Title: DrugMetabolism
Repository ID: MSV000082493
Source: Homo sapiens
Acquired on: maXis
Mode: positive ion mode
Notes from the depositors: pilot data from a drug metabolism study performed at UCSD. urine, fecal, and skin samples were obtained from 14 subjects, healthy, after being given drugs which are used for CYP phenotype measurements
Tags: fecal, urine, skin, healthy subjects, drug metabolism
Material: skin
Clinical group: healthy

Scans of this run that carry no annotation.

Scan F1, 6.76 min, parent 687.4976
{87.0398, 2241}
{99.0760, 3289}
{101.0924, 1432}
{108.0828, 5000}
{115.0733, 3501}
{117.0872, 10000}
{137.1029, 2108}
{157.1208, 2678}
{159.1350, 2108}
{166.1260, 2678}
{175.1322, 8911}
{176.1372, 1088}
{195.1472, 2175}
{224.1687, 1180}
{231.1634, 1048}
{233.1733, 3235}
{291.2151, 1764}
{349.2589, 1393}

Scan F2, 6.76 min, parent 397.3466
{107.0838, 745}
{111.0436, 695}
{115.9674, 670}
{123.1174, 869}
{145.0301, 745}
{147.1177, 1191}
{176.1477, 819}
{199.0777, 943}
{241.2007, 894}
{247.2539, 745}
{289.2861, 1067}
{300.2328, 695}
{349.1850, 869}
{350.9681, 769}
{356.9810, 745}
{367.9909, 869}
{395.3714, 2184}
{397.3495, 10000}

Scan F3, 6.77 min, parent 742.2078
{87.0388, 1387}
{99.0764, 1561}
{101.0923, 3041}
{108.0824, 3580}
{115.0721, 2933}
{117.0887, 9971}
{137.1052, 4443}
{157.1212, 1494}
{159.1375, 2153}
{166.1270, 2543}
{175.1315, 10000}
{204.1523, 2435}
{217.1788, 1763}
{233.1766, 6930}
{262.1921, 2584}
{291.2195, 3325}
{407.2965, 1642}
{739.5984, 1857}

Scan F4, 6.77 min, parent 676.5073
{115.1093, 1135}
{117.0862, 2761}
{133.0846, 449}
{159.1378, 774}
{173.1520, 932}
{175.1311, 1512}
{217.1908, 369}
{233.1731, 475}
{291.2122, 721}
{307.2613, 475}
{337.1072, 4468}
{338.1057, 475}
{365.1357, 10000}
{366.1120, 475}
{366.1398, 1223}
{505.3725, 343}
{633.2457, 369}
{673.4494, 440}

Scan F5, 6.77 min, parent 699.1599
{99.0756, 5310}
{117.0891, 10000}
{159.1364, 4619}
{175.1302, 4362}
{186.1228, 3708}
{214.1543, 2728}
{215.1445, 4801}
{247.8248, 3165}
{267.1797, 3492}
{273.1887, 3345}
{283.2676, 2691}
{409.2665, 2508}
{438.8025, 2436}
{447.3058, 2728}
{467.8112, 2873}
{505.3369, 2763}
{679.4539, 2400}
{697.6022, 4474}

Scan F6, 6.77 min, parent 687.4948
{81.0268, 1204}
{87.0388, 1322}
{99.0774, 3057}
{101.0921, 2196}
{108.0816, 4746}
{115.0713, 2822}
{117.0881, 9966}
{133.0836, 1039}
{137.1038, 4958}
{157.1191, 3647}
{166.1264, 3035}
{175.1314, 10000}
{204.1511, 1665}
{233.1745, 5771}
{291.2173, 3542}
{425.3096, 1204}
{447.2899, 1086}
{685.4300, 1346}

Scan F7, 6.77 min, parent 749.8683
{99.0782, 3354}
{101.0923, 2727}
{108.0828, 8027}
{117.0874, 10000}
{133.0819, 3259}
{137.1040, 7773}
{159.1353, 4106}
{166.1227, 5142}
{175.1314, 8462}
{195.1456, 3918}
{215.1449, 3950}
{233.1741, 5767}
{236.1689, 2822}
{279.1971, 3103}
{283.2582, 3103}
{291.2160, 3010}
{456.3222, 2695}
{485.8471, 2791}

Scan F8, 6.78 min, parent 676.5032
{99.0752, 450}
{101.0906, 458}
{115.0741, 561}
{115.1094, 940}
{117.0881, 1801}
{159.1351, 1035}
{173.1516, 624}
{174.1553, 395}
{175.1324, 2629}
{196.1587, 537}
{217.1774, 695}
{233.1783, 450}
{291.2108, 411}
{337.1045, 2930}
{338.1131, 537}
{365.1375, 10000}
{366.1399, 1604}
{380.2919, 387}

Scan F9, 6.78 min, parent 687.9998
{81.0268, 1302}
{87.0396, 1748}
{99.0762, 2917}
{101.0920, 1492}
{108.0819, 4377}
{115.0723, 3418}
{117.0873, 10000}
{137.1039, 4087}
{157.1064, 1102}
{157.1211, 1659}
{159.1376, 1915}
{166.1243, 2996}
{175.1315, 7563}
{176.1364, 2494}
{195.1495, 1370}
{233.1736, 5737}
{291.2166, 2930}
{685.4436, 1270}

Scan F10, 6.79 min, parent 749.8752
{81.0289, 1746}
{99.0785, 1683}
{101.0919, 2484}
{117.0877, 5688}
{133.0830, 2300}
{137.1043, 2793}
{157.1190, 1725}
{159.1349, 2341}
{166.1269, 2979}
{167.1349, 1704}
{175.1303, 10000}
{186.1256, 1458}
{217.1790, 2812}
{233.1777, 3120}
{273.1849, 3101}
{291.2148, 2588}
{737.4958, 1376}
{748.2416, 2177}

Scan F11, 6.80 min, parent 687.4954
{87.0401, 1494}
{99.0761, 1459}
{101.0928, 1393}
{108.0821, 2661}
{115.0708, 1666}
{117.0880, 10000}
{137.1041, 2542}
{157.1216, 1923}
{159.1346, 1123}
{166.1251, 2759}
{175.1308, 6929}
{176.1344, 659}
{186.1253, 751}
{195.1473, 1013}
{195.8034, 809}
{204.1516, 928}
{233.1737, 4094}
{291.2164, 1941}

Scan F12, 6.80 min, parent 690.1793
{81.0263, 2903}
{99.0758, 2057}
{101.0918, 2834}
{108.0814, 2874}
{115.0713, 3474}
{117.0882, 10000}
{137.1043, 4373}
{159.1342, 4224}
{166.1257, 4658}
{175.1300, 4673}
{186.1235, 2793}
{195.8041, 2152}
{215.1449, 2479}
{217.1831, 2017}
{227.1987, 2671}
{233.1741, 3201}
{291.2232, 2057}
{447.2894, 2384}

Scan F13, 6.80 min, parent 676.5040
{115.0709, 412}
{115.1084, 815}
{117.0878, 3521}
{133.0834, 421}
{159.1346, 591}
{173.1486, 699}
{175.1362, 529}
{204.1466, 331}
{233.1789, 977}
{256.9627, 314}
{261.1893, 341}
{291.2159, 448}
{337.1025, 2849}
{338.1061, 609}
{365.1364, 10000}
{366.1469, 1873}
{603.3983, 394}
{674.0396, 323}

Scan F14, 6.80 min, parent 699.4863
{81.0255, 4112}
{87.0399, 2432}
{87.0779, 2809}
{101.0908, 2809}
{117.0878, 8081}
{146.1120, 3049}
{157.1200, 2877}
{159.1346, 2637}
{175.1337, 3802}
{233.1728, 3767}
{248.1653, 2910}
{273.1860, 2363}
{305.8661, 3287}
{409.2561, 3253}
{438.7854, 3937}
{467.3081, 3937}
{697.5962, 10000}
{699.4805, 4417}

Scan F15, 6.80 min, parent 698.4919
{87.0755, 3482}
{117.0869, 10000}
{159.1360, 5224}
{175.1315, 7365}
{177.1004, 3832}
{207.1433, 4278}
{215.1449, 6916}
{233.1693, 6868}
{273.1872, 3832}
{283.2655, 4479}
{331.2322, 3880}
{351.2238, 3434}
{380.2459, 7611}
{409.2654, 6221}
{447.3003, 3880}
{467.3087, 4776}
{496.3318, 4428}
{695.9997, 4727}

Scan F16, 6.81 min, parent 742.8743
{99.0777, 2200}
{101.0925, 3205}
{108.0828, 2406}
{115.0713, 2098}
{117.0883, 9201}
{157.1225, 991}
{159.1367, 2509}
{166.1248, 2985}
{173.1167, 1043}
{175.1316, 10000}
{177.1115, 952}
{233.1727, 5548}
{234.1770, 1043}
{262.1924, 2148}
{292.2200, 965}
{407.2949, 1326}
{433.2995, 1017}
{483.3516, 1274}

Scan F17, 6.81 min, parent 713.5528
{87.0393, 986}
{89.0571, 1229}
{115.0761, 848}
{117.0881, 4585}
{133.0832, 831}
{159.1396, 2284}
{166.1238, 813}
{175.1313, 1903}
{207.1445, 1298}
{215.1510, 883}
{217.1816, 1072}
{233.1646, 1263}
{291.2481, 831}
{343.2260, 831}
{621.4147, 831}
{710.7998, 969}
{711.5698, 5347}
{713.5500, 10000}

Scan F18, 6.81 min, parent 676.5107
{99.0825, 429}
{101.0927, 638}
{117.0889, 1992}
{133.0838, 391}
{161.1178, 391}
{173.1552, 591}
{175.1311, 1506}
{186.1320, 353}
{217.1769, 591}
{224.1519, 381}
{233.1710, 734}
{291.1556, 343}
{337.1061, 4214}
{338.1122, 667}
{365.1364, 10000}
{366.1383, 715}
{673.6393, 448}
{673.8356, 391}

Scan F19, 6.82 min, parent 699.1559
{87.0385, 2190}
{99.0781, 2058}
{103.0723, 2823}
{117.0899, 6330}
{137.1014, 1609}
{159.1337, 5461}
{175.1299, 5539}
{186.1196, 2110}
{217.1810, 3377}
{233.1763, 3826}
{244.1680, 1636}
{389.2548, 2638}
{409.2590, 1794}
{438.2956, 3035}
{467.3158, 2058}
{621.4144, 2901}
{690.9725, 1636}
{697.5967, 10000}

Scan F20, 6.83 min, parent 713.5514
{101.0932, 1082}
{115.0731, 1262}
{117.0868, 4148}
{133.0841, 1162}
{159.1381, 3005}
{175.1303, 2766}
{215.1425, 942}
{235.1909, 882}
{291.2237, 1022}
{349.2564, 1022}
{371.2464, 942}
{408.3018, 942}
{710.1320, 1062}
{710.7993, 1243}
{711.1243, 1143}
{711.4596, 1783}
{711.5729, 4048}
{713.5567, 10000}

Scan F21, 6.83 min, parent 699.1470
{81.0269, 2424}
{89.0569, 2323}
{99.0771, 5723}
{101.0934, 5420}
{117.0879, 7607}
{157.1042, 2458}
{159.1351, 7607}
{175.1323, 8687}
{178.1212, 2290}
{186.1239, 4075}
{207.1507, 4917}
{215.1426, 4109}
{217.1791, 4949}
{233.1756, 3604}
{273.1843, 2861}
{305.8751, 2964}
{438.2890, 4175}
{697.5948, 10000}

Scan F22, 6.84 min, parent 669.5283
{81.0261, 701}
{87.0394, 750}
{101.0931, 930}
{117.0873, 1387}
{133.0835, 1599}
{159.1315, 1746}
{175.1308, 1876}
{188.1003, 604}
{207.1521, 1060}
{217.1769, 800}
{233.1736, 1044}
{234.1913, 587}
{365.1328, 914}
{510.1016, 587}
{648.4706, 604}
{667.4125, 1272}
{667.5533, 1451}
{669.5298, 10000}

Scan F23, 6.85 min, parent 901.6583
{101.0922, 8323}
{115.0711, 4433}
{117.0890, 10000}
{118.0939, 3354}
{159.1326, 9704}
{175.1286, 2037}
{176.1358, 2156}
{196.1525, 3295}
{217.1770, 9521}
{233.1728, 4732}
{241.1187, 1797}
{265.1950, 2156}
{273.2044, 2456}
{291.2171, 3055}
{328.1759, 2037}
{899.5875, 2336}
{899.6436, 2037}
{900.1566, 4073}

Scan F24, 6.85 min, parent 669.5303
{89.0547, 925}
{101.0935, 1089}
{117.0886, 1613}
{133.0838, 746}
{159.1349, 895}
{175.1337, 717}
{176.1328, 642}
{203.1655, 567}
{207.1498, 657}
{217.1767, 552}
{219.1602, 791}
{233.1687, 687}
{254.1970, 522}
{266.1927, 657}
{297.2214, 717}
{540.3745, 552}
{667.4917, 522}
{669.5288, 10000}

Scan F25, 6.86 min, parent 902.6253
{101.0914, 1720}
{117.0866, 4343}
{159.1349, 7075}
{160.1360, 968}
{175.1294, 2603}
{186.1242, 1764}
{217.1787, 5205}
{233.1756, 2086}
{236.1640, 1290}
{275.2245, 1333}
{333.2692, 1032}
{352.2460, 1140}
{407.3077, 1290}
{900.0615, 925}
{900.1450, 1764}
{900.3066, 1505}
{900.6155, 1140}
{902.6229, 10000}

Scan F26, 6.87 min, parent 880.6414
{99.0766, 3828}
{101.0939, 3149}
{108.0824, 2871}
{115.0710, 3425}
{117.0884, 8789}
{133.0835, 1814}
{137.1056, 2822}
{157.1233, 2922}
{159.1356, 2317}
{175.1313, 10000}
{204.1519, 2393}
{207.1486, 2015}
{217.1053, 3047}
{233.1726, 9800}
{262.1928, 3225}
{291.2158, 3601}
{292.2234, 2091}
{367.2722, 1814}

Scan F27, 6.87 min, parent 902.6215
{87.0747, 1062}
{101.0934, 630}
{115.0731, 572}
{117.0881, 1960}
{159.1353, 3384}
{160.1407, 1190}
{175.1212, 595}
{217.1804, 2345}
{233.1780, 992}
{273.2057, 688}
{275.2257, 525}
{331.2157, 490}
{465.3316, 490}
{898.6735, 957}
{899.6783, 548}
{900.1293, 1599}
{900.6484, 852}
{902.6174, 10000}

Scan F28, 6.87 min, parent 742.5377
{87.0373, 1873}
{99.0757, 4319}
{101.0925, 2268}
{108.0827, 2722}
{115.0734, 3017}
{117.0880, 8933}
{137.1032, 1400}
{157.1232, 1440}
{159.1352, 1223}
{166.1258, 4813}
{175.1312, 10000}
{195.1483, 2899}
{204.1577, 1617}
{233.1761, 6190}
{234.1780, 1518}
{291.2125, 1380}
{367.2712, 1301}
{523.3998, 1223}

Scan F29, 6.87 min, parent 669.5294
{103.0733, 807}
{115.0557, 649}
{117.0897, 3005}
{118.0931, 791}
{133.0834, 902}
{159.1372, 918}
{175.1275, 1725}
{204.1488, 665}
{217.1761, 1519}
{233.1622, 601}
{234.1736, 743}
{293.2334, 649}
{439.3365, 617}
{607.5125, 633}
{666.5660, 775}
{667.4539, 712}
{667.5368, 775}
{669.5249, 10000}

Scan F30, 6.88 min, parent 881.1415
{101.0926, 4448}
{108.0834, 2637}
{115.0722, 1759}
{117.0865, 8086}
{137.1046, 3672}
{157.1216, 3447}
{159.1355, 8965}
{175.1317, 10000}
{176.1319, 2449}
{195.1434, 2224}
{204.1530, 3586}
{233.1749, 9585}
{234.1805, 1844}
{262.1969, 4138}
{291.2167, 9121}
{320.2365, 2156}
{349.2625, 3000}
{599.4301, 1844}

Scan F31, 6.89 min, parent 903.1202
{87.0757, 757}
{101.0930, 1637}
{117.0874, 2618}
{133.0844, 719}
{159.1366, 3101}
{160.1400, 868}
{175.1296, 1786}
{207.1413, 657}
{217.1779, 5422}
{236.1676, 1005}
{367.2770, 657}
{447.3031, 918}
{465.3503, 719}
{900.1489, 1277}
{900.6310, 1241}
{901.5604, 806}
{901.6116, 3312}
{903.1207, 10000}

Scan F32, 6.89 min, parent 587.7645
{87.0400, 2820}
{99.0757, 2275}
{108.0826, 4937}
{115.0703, 2949}
{117.0880, 6797}
{137.1038, 1794}
{157.1192, 2820}
{166.1245, 2372}
{175.1323, 3364}
{233.1800, 1346}
{234.1811, 1315}
{291.2163, 1891}
{302.1236, 1122}
{393.9713, 1058}
{426.3067, 1378}
{455.9837, 1635}
{558.0199, 5610}
{586.0501, 10000}

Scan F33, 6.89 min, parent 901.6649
{117.0882, 2969}
{146.1102, 917}
{159.1345, 10000}
{175.1347, 3101}
{186.1243, 1048}
{196.1557, 1201}
{197.1468, 917}
{217.1776, 5044}
{233.1703, 2598}
{275.2288, 1354}
{291.2243, 1179}
{349.2535, 1201}
{679.4639, 1266}
{795.5384, 1157}
{853.6114, 873}
{899.6452, 1420}
{900.0765, 1048}
{900.1507, 1572}

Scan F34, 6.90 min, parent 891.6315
{101.0925, 3381}
{117.0892, 9102}
{157.1172, 2908}
{159.1382, 5225}
{175.1309, 10000}
{186.1246, 3286}
{207.1483, 2766}
{215.1458, 3806}
{233.1727, 3760}
{244.1668, 5957}
{273.1838, 6738}
{302.2083, 3499}
{331.2279, 3145}
{447.3037, 3098}
{563.3790, 3474}
{621.4232, 3523}
{737.5043, 4893}
{887.5909, 2720}

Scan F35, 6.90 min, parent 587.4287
{87.0400, 1810}
{99.0741, 1866}
{108.0814, 9805}
{115.0719, 1671}
{117.0875, 10000}
{118.0931, 1978}
{137.1019, 4373}
{157.1207, 1895}
{166.1264, 6074}
{173.1183, 1615}
{175.1311, 9692}
{204.1513, 2812}
{233.1704, 2563}
{291.2080, 1643}
{349.2609, 2006}
{367.2744, 1810}
{425.3143, 1671}
{558.0200, 4316}

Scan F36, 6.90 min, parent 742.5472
{87.0399, 1517}
{99.0778, 3855}
{101.0938, 1666}
{108.0830, 3601}
{115.0730, 2291}
{117.0876, 10000}
{137.1027, 3005}
{157.1191, 2217}
{159.1357, 2068}
{166.1260, 2544}
{175.1317, 9775}
{176.1363, 1741}
{195.1494, 1920}
{233.1738, 4465}
{291.2141, 1666}
{321.2412, 982}
{483.3508, 1220}
{738.5840, 1176}

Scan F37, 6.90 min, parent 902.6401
{87.0743, 1963}
{101.0916, 1790}
{115.0733, 1670}
{117.0881, 7732}
{118.0924, 1171}
{159.1358, 10000}
{175.1301, 5455}
{217.1758, 5163}
{233.1721, 3632}
{236.1663, 1756}
{244.1645, 861}
{289.1744, 775}
{302.2044, 1067}
{563.3842, 929}
{835.5775, 861}
{900.1192, 1274}
{900.6593, 2083}
{901.1367, 792}

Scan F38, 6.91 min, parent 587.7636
{87.0399, 1731}
{99.0761, 2727}
{101.0919, 1925}
{108.0832, 7417}
{109.0813, 710}
{115.0723, 2546}
{117.0880, 10000}
{133.0849, 865}
{137.1039, 3218}
{157.1177, 1021}
{166.1251, 3386}
{175.1308, 5273}
{176.1373, 1060}
{204.1561, 685}
{233.1753, 1783}
{425.3060, 1176}
{558.0145, 2274}
{586.0511, 2610}

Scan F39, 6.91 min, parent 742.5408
{99.0759, 1848}
{101.0930, 2009}
{108.0816, 2104}
{117.0876, 10000}
{118.0921, 1295}
{137.1049, 2277}
{157.1186, 1838}
{159.1362, 2629}
{166.1269, 1666}
{167.1326, 1229}
{175.1318, 6411}
{176.1338, 1658}
{195.1490, 1866}
{204.1554, 1571}
{233.1750, 4294}
{291.2158, 2771}
{349.2570, 1418}
{434.2987, 1390}

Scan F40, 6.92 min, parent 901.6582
{81.0267, 1025}
{87.0779, 1261}
{99.0796, 1367}
{101.0909, 3740}
{117.0878, 4700}
{118.0927, 1068}
{159.1378, 9082}
{173.1169, 1154}
{175.1317, 7456}
{176.1409, 1175}
{217.1799, 10000}
{218.1837, 1025}
{233.1745, 3057}
{275.2135, 1068}
{291.2199, 2415}
{389.2603, 1068}
{679.4661, 1004}
{900.1419, 2136}

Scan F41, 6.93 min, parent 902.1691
{101.0923, 2186}
{115.0698, 1099}
{117.0871, 4890}
{133.0860, 616}
{157.1187, 797}
{159.1360, 10000}
{167.1308, 918}
{175.1309, 5654}
{196.1529, 918}
{217.1779, 5615}
{218.1830, 1123}
{233.1737, 3115}
{273.1940, 604}
{291.2143, 1570}
{292.2234, 616}
{349.2670, 1135}
{407.3018, 628}
{621.4152, 966}

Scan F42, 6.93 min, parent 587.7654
{87.0394, 3733}
{99.0763, 3394}
{101.0904, 1854}
{108.0835, 6318}
{115.0718, 4126}
{117.0888, 8330}
{137.1044, 5273}
{157.1216, 2167}
{166.1234, 2769}
{175.1309, 10000}
{195.1487, 1671}
{204.1535, 1958}
{233.1741, 5039}
{291.2143, 1827}
{425.3105, 1227}
{558.0174, 2664}
{558.0643, 1279}
{586.0508, 7910}

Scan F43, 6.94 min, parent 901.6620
{87.0759, 1646}
{101.0914, 3591}
{115.0700, 818}
{117.0881, 5630}
{159.1360, 10000}
{160.1375, 1294}
{175.1317, 6582}
{196.1553, 1242}
{217.1805, 8789}
{218.1773, 735}
{225.1743, 952}
{233.1751, 4556}
{275.2197, 1170}
{291.2180, 891}
{349.2623, 756}
{407.2960, 1273}
{465.3482, 1014}
{900.1536, 911}

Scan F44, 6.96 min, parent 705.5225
{79.0599, 1191}
{99.0769, 2556}
{101.0923, 2194}
{115.0727, 2452}
{115.1084, 2971}
{117.0879, 10000}
{133.0831, 1865}
{137.1024, 2625}
{159.1337, 2177}
{166.1257, 1140}
{173.1528, 2747}
{174.1401, 1088}
{175.1312, 4871}
{176.1295, 1329}
{233.1710, 2781}
{283.2677, 2020}
{291.2278, 1365}
{365.1374, 6270}

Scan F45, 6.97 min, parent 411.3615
{109.0964, 227}
{126.9687, 263}
{135.1132, 236}
{148.0315, 381}
{161.0955, 408}
{163.1490, 227}
{175.1102, 598}
{201.1187, 227}
{237.0926, 308}
{271.9605, 335}
{275.2763, 1115}
{276.2707, 245}
{298.9595, 308}
{351.2323, 218}
{393.2870, 218}
{395.3763, 236}
{409.3437, 218}
{411.3636, 10000}

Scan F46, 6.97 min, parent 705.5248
{87.0397, 1262}
{99.0766, 1365}
{101.0932, 1519}
{108.0825, 2252}
{117.0883, 10000}
{137.1037, 1484}
{157.1233, 1519}
{159.1349, 2849}
{166.1245, 3447}
{175.1336, 7046}
{207.1429, 1399}
{217.1806, 1229}
{233.1729, 4949}
{283.2628, 1519}
{291.2138, 1638}
{365.1323, 4795}
{366.1333, 1843}
{367.2692, 1194}

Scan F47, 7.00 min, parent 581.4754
{117.9569, 595}
{159.1382, 557}
{217.0290, 576}
{225.0389, 518}
{236.2412, 614}
{266.2848, 979}
{279.0720, 825}
{324.2660, 614}
{341.3528, 557}
{411.3629, 1190}
{421.3384, 576}
{465.0311, 557}
{561.4480, 710}
{578.6602, 4224}
{579.4875, 1017}
{579.5275, 1056}
{579.6700, 1401}
{581.4773, 10000}

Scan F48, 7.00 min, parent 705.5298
{87.0400, 764}
{108.0802, 1683}
{115.0736, 1425}
{115.1089, 2241}
{117.0887, 4353}
{137.1037, 1270}
{159.1373, 1024}
{166.1326, 712}
{173.1527, 1852}
{175.1324, 3535}
{177.1103, 739}
{195.1508, 1205}
{233.1798, 1205}
{283.2623, 1049}
{291.2200, 712}
{365.1370, 10000}
{366.1349, 1140}
{367.2757, 881}

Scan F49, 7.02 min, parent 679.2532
{99.0770, 262}
{101.0913, 433}
{117.0887, 1102}
{133.0844, 400}
{159.1402, 459}
{175.1331, 420}
{265.1934, 229}
{283.2638, 374}
{285.2814, 374}
{335.1714, 256}
{337.1035, 4216}
{338.1066, 570}
{365.1356, 10000}
{366.1360, 1895}
{367.1401, 538}
{427.3159, 269}
{676.5997, 269}
{677.4532, 374}

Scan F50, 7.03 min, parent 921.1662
{117.0866, 6172}
{145.1268, 3914}
{157.1014, 4609}
{175.1282, 3740}
{177.1049, 3564}
{196.1576, 7651}
{217.1760, 3130}
{233.1739, 10000}
{302.7142, 3218}
{398.3074, 3218}
{505.3419, 4695}
{505.8356, 3564}
{581.4332, 3218}
{853.5894, 6436}
{917.1064, 5132}
{917.6225, 3914}
{917.7223, 4695}
{921.1736, 4260}

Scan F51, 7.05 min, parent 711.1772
{87.0404, 2834}
{101.0928, 1783}
{108.0827, 2708}
{117.0865, 8027}
{137.1055, 1497}
{159.1345, 2484}
{166.1257, 3662}
{175.1327, 3281}
{204.1562, 1975}
{233.1723, 7900}
{273.1846, 3853}
{291.2199, 1879}
{365.1356, 10000}
{366.1427, 1528}
{367.1436, 1910}
{707.5797, 6113}
{708.5880, 4172}
{709.6041, 1720}

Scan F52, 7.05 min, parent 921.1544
{101.0926, 6211}
{117.0863, 5342}
{157.1011, 4038}
{159.1362, 10000}
{175.1361, 3291}
{214.1351, 4038}
{215.1510, 5278}
{217.1793, 5029}
{244.1691, 3914}
{291.2195, 4224}
{387.2365, 3604}
{389.2692, 3665}
{447.3080, 5220}
{563.3741, 3850}
{916.9420, 3789}
{917.1222, 7017}
{917.6589, 4658}
{921.1538, 3604}

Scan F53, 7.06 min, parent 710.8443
{87.0397, 2158}
{108.0819, 5503}
{117.0880, 3557}
{137.1059, 1125}
{175.1341, 2401}
{215.1488, 1946}
{217.1854, 1307}
{233.1729, 1611}
{235.1765, 1185}
{253.8605, 1428}
{273.1909, 1732}
{347.2403, 1338}
{365.1409, 9424}
{366.1449, 2583}
{534.6280, 1185}
{563.3726, 1702}
{707.5862, 10000}
{708.5765, 4226}

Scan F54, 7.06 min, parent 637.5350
{87.0736, 971}
{99.0761, 787}
{108.0812, 1392}
{117.0808, 971}
{160.1353, 1024}
{174.0609, 971}
{177.0474, 892}
{199.1248, 1155}
{233.1330, 840}
{233.1727, 1864}
{264.1635, 997}
{305.8709, 919}
{362.2225, 840}
{423.3689, 1024}
{477.3237, 1102}
{616.5572, 1522}
{618.6190, 892}
{637.5318, 10000}

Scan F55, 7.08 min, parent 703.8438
{87.0402, 2336}
{99.0778, 4202}
{101.0914, 3135}
{108.0834, 2439}
{115.0746, 4119}
{117.0874, 10000}
{133.0826, 1127}
{137.1053, 3074}
{157.1197, 1906}
{159.1373, 1681}
{175.1319, 8525}
{186.1225, 1147}
{233.1738, 6699}
{262.1976, 1168}
{291.2172, 3237}
{365.1371, 7397}
{465.3496, 2356}
{541.3954, 1086}

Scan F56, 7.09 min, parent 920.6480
{117.0867, 10000}
{159.1403, 6313}
{186.1213, 6055}
{235.1588, 6143}
{244.1596, 7720}
{272.1819, 4736}
{273.1873, 6055}
{302.2066, 7808}
{331.2335, 7017}
{360.2478, 5439}
{447.3122, 7017}
{505.3389, 4912}
{563.3943, 5439}
{679.4573, 7192}
{795.5347, 5791}
{916.6031, 7456}
{917.1323, 9648}
{917.6927, 6143}

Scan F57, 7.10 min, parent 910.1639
{101.0911, 1898}
{115.0706, 2742}
{117.0877, 5527}
{137.1054, 2068}
{157.1204, 2384}
{159.1348, 5864}
{166.1245, 2954}
{175.1318, 10000}
{195.1479, 2300}
{204.1496, 2722}
{217.1788, 1962}
{233.1732, 7637}
{262.1934, 6646}
{291.2174, 2742}
{407.3003, 2089}
{465.3445, 1793}
{541.3914, 1920}
{773.5627, 2152}

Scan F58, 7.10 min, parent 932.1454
{87.0455, 342}
{157.1200, 513}
{175.0655, 387}
{175.1248, 604}
{273.1871, 831}
{389.2591, 399}
{527.8737, 456}
{638.5145, 365}
{679.4531, 740}
{737.4792, 387}
{737.5192, 433}
{829.4767, 376}
{929.1658, 1811}
{929.6542, 945}
{929.7148, 558}
{930.1662, 797}
{930.6418, 2393}
{932.1443, 10000}

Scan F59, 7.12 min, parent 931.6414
{117.0873, 347}
{159.1364, 889}
{186.1233, 260}
{233.1792, 260}
{235.1566, 253}
{236.1696, 441}
{320.1764, 253}
{367.2716, 267}
{679.4628, 708}
{796.0146, 340}
{853.5896, 289}
{918.6072, 296}
{926.7827, 260}
{928.6778, 311}
{929.1602, 679}
{929.6303, 571}
{929.6754, 1041}
{931.6432, 10000}

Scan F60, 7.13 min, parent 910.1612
{101.0928, 2220}
{108.0825, 1958}
{115.0738, 2517}
{117.0896, 5156}
{157.1250, 1906}
{159.1359, 5000}
{166.1237, 1765}
{175.1315, 4092}
{204.1526, 2465}
{224.1692, 1399}
{233.1744, 10000}
{234.1778, 1381}
{262.1967, 2937}
{291.2165, 5522}
{294.2094, 1346}
{320.2297, 2168}
{483.3521, 2551}
{523.3921, 1399}

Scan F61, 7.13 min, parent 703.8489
{108.0825, 2157}
{115.0700, 3862}
{117.0901, 6992}
{137.1048, 2703}
{146.1096, 1042}
{157.1188, 1754}
{159.1318, 1611}
{166.1261, 3579}
{175.1320, 8174}
{205.1614, 1066}
{215.1604, 1090}
{217.1744, 1042}
{233.1749, 3342}
{234.1746, 1114}
{349.2609, 1066}
{365.1354, 10000}
{465.3259, 1090}
{483.3326, 1138}

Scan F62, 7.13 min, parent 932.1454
{117.0826, 346}
{215.1616, 346}
{255.1605, 398}
{389.2492, 461}
{407.3256, 607}
{447.2976, 1341}
{505.3557, 366}
{585.4037, 388}
{621.4329, 597}
{725.3990, 555}
{738.5280, 356}
{795.5563, 796}
{897.1954, 377}
{929.1657, 1937}
{929.6640, 1507}
{930.1651, 565}
{930.6453, 1247}
{932.1446, 10000}

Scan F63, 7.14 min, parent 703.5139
{87.0387, 1592}
{99.0770, 1891}
{101.0940, 2559}
{108.0831, 5293}
{115.0701, 2476}
{117.0884, 6475}
{137.1047, 3606}
{157.1174, 1742}
{159.1393, 1306}
{166.1260, 2190}
{175.1306, 10000}
{176.1362, 1714}
{195.1499, 1497}
{204.1516, 2245}
{233.1752, 3892}
{291.2139, 4014}
{349.2606, 2014}
{365.1376, 5088}

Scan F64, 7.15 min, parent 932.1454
{115.0707, 255}
{157.1017, 379}
{175.1331, 471}
{186.1233, 864}
{217.1791, 811}
{233.1735, 635}
{245.1650, 268}
{273.1883, 301}
{330.2100, 255}
{389.2623, 308}
{447.3051, 281}
{679.4623, 569}
{911.6401, 373}
{921.1381, 275}
{929.1625, 1001}
{929.6705, 850}
{930.1723, 392}
{932.1436, 10000}

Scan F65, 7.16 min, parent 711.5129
{99.0775, 2306}
{101.0958, 3186}
{108.0819, 5259}
{117.0882, 10000}
{137.1064, 5728}
{157.1219, 4119}
{175.1301, 9844}
{195.1486, 4224}
{215.1461, 3730}
{233.1749, 6763}
{244.1674, 3162}
{291.2213, 3213}
{365.1362, 7695}
{366.1376, 5542}
{425.3174, 2306}
{563.3691, 2849}
{707.5870, 2954}
{708.5840, 2280}

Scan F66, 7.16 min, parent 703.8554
{87.0427, 2979}
{99.0706, 1428}
{101.0928, 2083}
{108.0825, 3462}
{115.0718, 2517}
{117.0873, 10000}
{137.1043, 5474}
{159.1373, 1937}
{166.1269, 1888}
{175.1313, 8232}
{176.1343, 2083}
{195.1478, 1526}
{217.1796, 1768}
{233.1802, 3826}
{291.2132, 1864}
{309.2793, 2107}
{349.2541, 2179}
{365.1349, 7773}

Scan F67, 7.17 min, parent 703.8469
{87.0414, 2634}
{108.0819, 5977}
{117.0874, 10000}
{137.1061, 1716}
{159.1361, 1893}
{166.1250, 3579}
{173.1146, 1390}
{175.1335, 8638}
{176.1379, 2573}
{233.1747, 5205}
{234.1762, 1420}
{251.1935, 1479}
{291.2151, 4438}
{309.2773, 2485}
{365.1381, 6479}
{425.3250, 1390}
{507.4578, 1450}
{531.2467, 1479}

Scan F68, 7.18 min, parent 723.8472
{81.0262, 5137}
{101.0931, 6016}
{117.0882, 9390}
{137.1051, 3853}
{159.1368, 8447}
{166.1256, 5000}
{193.7739, 4258}
{217.1770, 6484}
{233.1724, 3445}
{251.1534, 3513}
{261.1299, 3445}
{283.2697, 4797}
{552.3232, 3647}
{607.3961, 3311}
{608.3866, 5137}
{663.4604, 10000}
{664.4511, 4932}
{721.4722, 5542}

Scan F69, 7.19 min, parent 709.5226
{101.0947, 2683}
{108.0824, 1521}
{115.0733, 1753}
{117.0883, 5278}
{137.1057, 2218}
{157.1232, 2094}
{159.1393, 1646}
{166.1286, 2487}
{175.1336, 2183}
{195.1478, 2737}
{195.7997, 1323}
{215.1410, 1467}
{233.1769, 2952}
{273.1841, 2272}
{279.1982, 1449}
{349.2666, 1306}
{365.1387, 10000}
{707.5813, 1736}

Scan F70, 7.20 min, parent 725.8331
{99.0786, 1792}
{101.0916, 1396}
{103.0730, 1057}
{117.0890, 4189}
{159.1340, 2095}
{174.0695, 1057}
{186.1221, 1415}
{204.1490, 1189}
{217.1771, 2189}
{233.1784, 3228}
{438.2902, 1490}
{445.2841, 1189}
{545.3617, 1113}
{663.4426, 1415}
{664.4498, 1434}
{679.4584, 1226}
{724.1707, 1302}
{725.8348, 10000}

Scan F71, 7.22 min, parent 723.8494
{99.0745, 3428}
{101.0934, 3474}
{108.0805, 2347}
{115.0702, 2441}
{117.0888, 9341}
{133.0846, 3333}
{155.0798, 2910}
{159.1371, 8311}
{166.1253, 3662}
{175.1290, 10000}
{213.1231, 3755}
{233.1752, 5210}
{261.1272, 2771}
{398.3819, 2394}
{607.3908, 2676}
{663.4490, 6855}
{664.4608, 4460}
{721.1744, 2676}

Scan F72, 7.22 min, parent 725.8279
{81.0262, 1215}
{99.0736, 1855}
{101.0919, 2218}
{117.0907, 1919}
{159.1358, 2666}
{175.1301, 2473}
{177.1048, 1279}
{204.1549, 2111}
{215.1416, 1428}
{244.1666, 1151}
{380.2419, 1493}
{438.2890, 1685}
{607.3840, 1450}
{663.4541, 3176}
{664.4500, 2175}
{679.4582, 1151}
{724.1697, 1259}
{725.8278, 10000}

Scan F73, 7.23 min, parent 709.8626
{99.0763, 2834}
{108.0817, 4460}
{115.0709, 1792}
{117.0869, 8228}
{137.1025, 3198}
{166.1271, 2761}
{175.1323, 4077}
{186.1218, 4517}
{195.1470, 2688}
{215.1435, 1884}
{217.1820, 1591}
{233.1744, 2998}
{244.1695, 1884}
{365.1360, 10000}
{366.1414, 1572}
{505.3387, 1609}
{621.4276, 2212}
{707.5858, 1627}

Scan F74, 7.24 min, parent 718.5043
{101.0930, 3721}
{108.0822, 1920}
{117.0870, 10000}
{137.1096, 2134}
{157.1216, 5303}
{159.1358, 3384}
{175.1341, 5581}
{178.1294, 2256}
{232.1137, 1860}
{233.1788, 3171}
{261.1357, 1890}
{281.1938, 1860}
{306.2053, 2529}
{380.2486, 2957}
{389.2589, 1951}
{438.2880, 2134}
{467.3134, 2469}
{505.3292, 1860}
